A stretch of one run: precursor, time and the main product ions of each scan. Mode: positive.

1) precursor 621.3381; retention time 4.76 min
172.111	120
200.109	134
240.104	36
308.136	31
314.185	255
315.189	54
321.131	123
354.181	62
357.230	101
385.226	84
393.963	50
407.208	45
415.966	41
425.220	450
426.223	62
455.983	40
459.196	45
475.988	45
477.986	137
525.276	999
526.280	191
540.004	392
541.006	43
556.355	46
558.014	97

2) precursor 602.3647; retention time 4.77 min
72.045	63
158.094	43
172.111	999
173.115	111
186.092	49
200.109	638
201.112	83
314.185	636
315.189	136
357.229	143
358.231	32
385.226	79

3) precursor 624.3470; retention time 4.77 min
321.132	35
354.181	46
425.221	164
426.224	37
477.986	55
525.277	225
526.280	72
540.004	138
558.014	41
622.029	999
624.347	439

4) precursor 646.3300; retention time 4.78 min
86.065	24
230.063	34
248.070	59
262.088	358
263.091	43
343.113	196
344.118	30
427.203	32
429.194	69
445.206	70
446.211	24
447.204	781
448.203	140
449.204	30
644.011	81
646.328	999

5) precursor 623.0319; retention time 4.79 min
269.923	47
287.935	56
289.930	72
291.927	50
329.947	48
331.944	126
333.940	45
351.951	89
353.947	37
354.179	46
373.957	42
391.967	42
393.963	257
395.960	37
413.970	154
415.968	135
425.219	163
455.983	202
457.979	50
475.990	253
477.985	413
478.983	45
525.277	215
526.279	48
540.004	999
541.005	79
558.016	325
559.016	41
623.032	886

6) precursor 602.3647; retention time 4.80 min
72.045	66
172.111	999
173.115	111
186.093	31
200.109	590
201.113	98
314.186	741
315.189	135
357.228	134
358.233	56
385.228	60
386.229	31

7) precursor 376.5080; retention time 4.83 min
130.975	37
255.217	999
256.220	141
374.318	103

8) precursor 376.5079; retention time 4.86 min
130.974	48
148.988	58
255.217	999
256.221	141
320.247	63
374.320	78

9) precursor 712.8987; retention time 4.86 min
86.063	468
87.065	76
129.075	334
148.984	86
173.105	101
176.016	245
187.125	115
189.066	113
197.117	81
199.163	251
201.104	391
203.067	163
211.126	72
227.158	79
228.155	78
229.102	312
231.063	999
243.127	97
247.060	136
258.092	179
274.110	168
275.196	94
284.148	132
286.126	143
300.148	130
302.103	268
318.102	99
385.199	108
397.239	120
399.127	113
417.137	446
418.142	89
433.130	153
456.196	88
530.228	201
537.478	112

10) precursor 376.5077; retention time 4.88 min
130.975	49
148.988	58
223.030	30
255.217	999
256.220	150
320.243	31
374.319	102

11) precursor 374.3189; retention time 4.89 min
130.975	148
148.989	99
223.032	50
255.216	999
256.221	213

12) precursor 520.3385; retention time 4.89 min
86.063	104
104.077	197
124.971	44
130.976	40
148.989	31
184.053	999
185.056	71
258.095	31
339.276	49
502.327	37
520.339	177

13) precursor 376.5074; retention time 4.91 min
98.946	54
112.960	93
116.042	51
130.036	62
130.974	409
148.988	318
167.002	79
184.971	48
211.126	65
223.031	341
255.216	999
256.223	126
318.225	52
320.242	169
327.659	61
328.155	75
374.275	51
374.318	115

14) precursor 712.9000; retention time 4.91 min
86.062	258
129.076	251
156.075	77
159.068	109
176.017	209
183.094	98
187.123	82
199.162	221
201.105	407
203.066	124
215.118	74
226.099	83
229.102	237
231.063	999
243.127	77
247.061	274
254.142	77
258.092	140
274.107	77
275.193	120
284.145	176
286.126	147
300.145	182
302.108	298
303.109	155
342.193	107
390.205	85
399.130	172
417.135	441
418.139	117
419.149	82
530.218	75
537.487	88
622.032	104
664.422	77
668.372	77

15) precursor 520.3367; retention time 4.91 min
86.062	85
104.077	244
124.972	73
130.974	53
143.056	53
148.988	39
150.984	36
184.052	999
185.056	36
339.272	38
502.327	53
517.353	47
517.386	34
520.335	149

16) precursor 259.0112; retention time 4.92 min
98.944	77
100.959	61
107.021	45
112.963	82
116.956	84
130.975	999
148.988	553
155.062	41
166.957	82
167.000	242
183.034	43

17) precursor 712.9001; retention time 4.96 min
86.064	382
110.044	70
116.043	80
129.077	137
130.078	81
159.067	235
176.013	230
187.126	104
189.069	93
194.985	129
199.161	156
201.104	417
226.097	86
228.156	82
229.100	296
231.064	999
232.067	162
233.063	107
243.131	142
247.059	270
258.094	311
274.108	90
284.147	118
286.124	239
300.145	196
302.107	573
385.202	115
399.124	268
417.136	402
418.143	138
422.268	71
433.134	99
530.227	250
537.476	74
700.382	69
701.393	72

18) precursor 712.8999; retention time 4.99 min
86.062	330
129.075	210
143.054	75
159.067	115
171.053	109
176.014	98
199.163	150
201.105	300
203.065	187
213.049	77
226.100	81
229.102	267
231.064	999
232.069	95
243.132	84
247.057	228
258.094	290
274.110	174
284.150	234
286.130	164
300.146	198
302.106	434
303.105	121
318.103	81
342.192	105
357.200	80
399.127	124
417.138	421
418.135	88
498.295	78
530.222	116
531.227	134
538.487	101
550.374	76
643.306	96
664.418	112

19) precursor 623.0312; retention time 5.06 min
125.964	46
269.922	52
287.934	48
289.932	63
290.913	53
291.926	49
329.949	42
331.944	125
333.940	41
349.954	40
351.951	101
353.947	51
393.964	255
395.958	40
413.971	161
415.966	139
455.984	216
457.978	78
475.989	204
477.985	388
540.004	999
541.006	98
558.015	325
623.031	856

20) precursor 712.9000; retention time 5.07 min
86.063	286
116.043	85
129.075	118
130.973	81
143.055	82
159.066	96
171.053	105
176.015	148
187.124	142
199.163	180
201.104	415
202.107	80
203.063	99
227.160	83
229.101	243
231.062	999
232.064	95
247.058	195
258.094	370
266.131	105
274.105	121
284.148	159
286.131	112
302.103	399
343.192	86
385.197	83
387.185	96
397.243	80
399.127	242
417.138	565
418.139	95
502.222	78
530.225	126
537.495	120
538.482	101
711.291	131

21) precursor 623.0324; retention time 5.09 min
125.964	49
269.923	53
287.934	51
289.929	86
290.916	44
291.926	48
329.947	38
331.944	139
333.939	43
349.954	40
351.951	112
353.948	54
373.956	42
391.968	37
393.963	243
395.958	46
413.971	172
415.967	160
455.983	203
457.978	69
475.989	225
477.985	379
478.985	42
540.004	999
541.005	99
558.015	315
623.032	840

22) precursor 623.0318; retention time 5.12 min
125.965	46
245.922	39
269.923	51
287.934	45
289.930	70
290.914	50
311.938	38
331.944	131
333.939	49
351.950	92
353.947	65
373.956	45
391.968	44
393.963	265
395.960	40
413.970	142
415.966	130
455.983	215
457.978	68
475.990	233
477.986	387
478.984	53
540.004	999
541.008	94
558.015	362
623.032	801

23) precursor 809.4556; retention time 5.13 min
150.984	13
326.140	14
425.219	30
426.223	11
534.281	21
610.330	72
611.328	22
710.382	119
711.390	40
712.388	17
809.455	999

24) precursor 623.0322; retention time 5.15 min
125.965	42
269.923	50
287.936	37
289.930	68
290.918	41
291.928	47
309.940	43
311.936	36
329.949	43
331.944	119
333.940	38
351.951	96
353.948	36
373.955	51
393.964	251
395.962	37
413.971	171
415.966	149
455.984	193
457.976	72
475.989	236
477.985	399
478.985	47
540.004	999
541.007	116
558.015	340
623.032	858

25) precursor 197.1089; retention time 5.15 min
69.022	53
70.030	447
72.046	155
82.030	56
98.029	549
98.942	56
100.044	151
124.084	301
126.050	94
136.070	58
141.112	106
149.081	62
153.041	160
154.049	999
169.111	427
180.079	78
197.107	429

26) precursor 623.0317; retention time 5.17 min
125.964	38
269.924	40
287.936	44
289.930	60
291.927	38
309.940	36
329.948	43
331.944	114
333.940	50
351.951	104
353.945	48
373.956	45
393.963	240
395.958	40
413.970	132
415.967	134
455.984	233
457.979	65
475.990	235
477.986	377
540.004	999
541.006	102
558.014	351
623.032	803

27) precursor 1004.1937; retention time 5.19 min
150.983	66
169.000	38
212.084	105
247.086	44
301.104	34
326.135	48
327.118	140
328.121	49
344.146	999
345.150	152
346.148	45
362.089	51
509.166	47
510.168	37
556.232	32
644.260	54
691.783	32
1001.419	42
1002.419	37
1004.202	105

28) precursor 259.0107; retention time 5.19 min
92.990	49
98.944	135
100.959	83
112.961	100
117.039	70
120.053	47
130.975	999
131.980	75
143.049	54
148.988	594
158.072	69
167.000	248
184.970	67
217.059	59
223.029	51
229.040	53

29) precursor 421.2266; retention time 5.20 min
98.943	84
112.963	90
115.056	65
130.975	559
136.903	74
146.956	490
148.989	423
167.000	301
211.129	145
221.039	283
287.936	65
321.132	779
322.135	68
393.961	64
411.973	79
419.175	691
419.233	101
421.225	999

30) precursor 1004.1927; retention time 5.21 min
168.997	58
212.084	139
247.083	41
327.120	231
344.146	999
345.152	261
346.157	58
362.094	55
381.146	49
644.267	98
743.322	42
883.407	44
1001.426	51
1004.182	70

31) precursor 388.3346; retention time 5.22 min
86.065	44
114.064	59
115.009	42
130.974	50
132.075	752
133.079	116
148.986	56
150.090	87
283.251	999
284.257	176
388.334	124

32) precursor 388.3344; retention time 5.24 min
70.028	62
114.060	47
130.977	70
132.077	439
133.079	70
150.090	85
283.249	999
284.253	152
388.338	111

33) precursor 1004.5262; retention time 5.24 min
130.978	34
212.084	131
247.088	93
327.119	148
344.145	999
345.150	105
509.164	61
512.207	31
531.226	34
644.270	72
743.327	30
1004.513	42

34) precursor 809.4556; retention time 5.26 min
130.975	11
425.223	38
506.243	16
507.248	13
525.272	9
624.347	44
625.345	11
738.416	63
739.422	19
740.432	9
809.456	999

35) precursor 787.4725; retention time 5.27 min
72.045	43
129.075	86
154.100	64
171.040	364
172.111	499
173.114	95
184.052	389
186.091	111
194.984	35
200.107	669
201.109	130
243.154	34
276.159	39
286.149	51
296.181	35
314.186	999
315.191	198
316.188	43
318.138	78
357.228	373
358.235	83
385.227	478
386.226	80
414.244	35
485.286	197
486.282	55
542.341	37
556.356	494
557.356	136
584.360	53
585.336	39
698.431	119
699.421	109
700.424	36
742.469	40

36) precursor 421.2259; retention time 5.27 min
130.975	999
131.978	99
148.988	646
167.000	242
193.062	116
205.018	109
221.039	101
362.260	102

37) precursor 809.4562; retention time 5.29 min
150.985	11
177.989	13
354.185	17
425.220	57
426.221	21
506.250	13
592.319	19
624.350	48
625.357	33
738.419	52
739.429	21
740.433	15
809.456	999

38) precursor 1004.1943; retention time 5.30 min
86.062	37
120.053	62
150.980	33
168.995	34
212.085	230
213.086	51
215.120	34
247.085	43
299.124	35
327.117	88
328.111	34
344.147	999
345.149	152
481.170	32
509.168	45
644.267	63
645.264	41
856.423	39
1004.199	70

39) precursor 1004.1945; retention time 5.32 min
84.013	35
211.122	45
212.084	126
213.091	43
244.113	55
247.089	132
327.120	120
344.146	999
345.150	176
362.093	38
509.172	68
608.245	46
644.265	34
999.187	43
1004.196	108

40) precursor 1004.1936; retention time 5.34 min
184.088	37
212.083	211
247.087	55
326.138	47
327.120	105
344.148	999
345.149	221
509.169	40
510.169	42
530.216	59
644.261	92
712.352	36
743.358	40
1004.187	105

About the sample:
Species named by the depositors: Skin microbe isolates
Mass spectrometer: impact HD
Run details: setting: human skin isolate; extract: SPE HLB, 100% MeOH elution; material: culture extract of skin isolate; medium: TSB
Project: Human Skin Microbiome Isolates
